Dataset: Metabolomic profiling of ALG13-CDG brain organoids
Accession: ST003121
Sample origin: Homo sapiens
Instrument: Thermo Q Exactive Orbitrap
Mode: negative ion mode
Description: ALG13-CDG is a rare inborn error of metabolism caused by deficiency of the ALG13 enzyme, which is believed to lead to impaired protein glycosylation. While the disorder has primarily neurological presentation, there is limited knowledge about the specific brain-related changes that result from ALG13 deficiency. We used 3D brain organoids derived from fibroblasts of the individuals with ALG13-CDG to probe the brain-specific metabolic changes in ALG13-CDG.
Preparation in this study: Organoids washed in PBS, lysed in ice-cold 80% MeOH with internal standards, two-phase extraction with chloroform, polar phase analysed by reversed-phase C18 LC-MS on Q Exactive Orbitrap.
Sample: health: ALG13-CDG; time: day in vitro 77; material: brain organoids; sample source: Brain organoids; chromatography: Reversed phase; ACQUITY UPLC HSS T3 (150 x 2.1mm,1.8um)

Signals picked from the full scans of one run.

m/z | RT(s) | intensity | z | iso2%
424.307 | 1506 | 5.1e5 | - | -
116.929 | 1507 | 1.1e7 | - | -
254.176 | 1507 | 6.6e6 | 1 | -
159.103 | 1507 | 6.4e6 | - | -
367.296 | 1507 | 1.3e6 | 1 | -
225.150 | 1507 | 1.2e6 | - | -
144.103 | 1507 | 6.8e5 | - | -
255.171 | 1509 | 5.5e5 | - | -
369.275 | 1509 | 5.3e5 | - | -
300.181 | 1509 | 1.7e6 | - | -
226.139 | 1509 | 5.5e5 | - | -
187.134 | 1511 | 5.2e5 | - | -
295.202 | 1511 | 1.3e7 | 1 | -
285.218 | 1511 | 6.8e5 | - | -
303.228 | 1512 | 2.4e6 | - | -
522.356 | 1512 | 2.1e6 | 1 | -
183.139 | 1512 | 1.3e6 | - | -
269.139 | 1513 | 9.8e5 | - | -
153.092 | 1514 | 1.3e6 | - | -
239.176 | 1514 | 1.1e6 | - | -
230.176 | 1514 | 5.0e5 | - | -
201.150 | 1515 | 8.1e5 | - | -
130.944 | 1515 | 1.7e7 | - | -
239.129 | 1515 | 1.9e6 | 1 | -
284.150 | 1515 | 1.8e6 | 1 | -
208.101 | 1515 | 8.2e5 | - | -
195.139 | 1515 | 6.4e5 | - | -
298.275 | 1515 | 6.2e5 | - | -
290.197 | 1515 | 5.4e5 | - | -
209.106 | 1517 | 1.2e6 | - | -
340.212 | 1517 | 7.1e6 | 1 | -
284.186 | 1517 | 2.7e6 | - | -
264.160 | 1517 | 8.7e5 | - | -
143.108 | 1518 | 1.7e7 | 1 | -
214.181 | 1518 | 1.8e6 | - | -
372.202 | 1518 | 5.8e5 | - | -
160.106 | 1518 | 5.5e5 | - | -
289.185 | 1520 | 9.1e5 | - | -
328.249 | 1520 | 6.1e5 | - | -
241.192 | 1521 | 1.3e6 | 1 | -
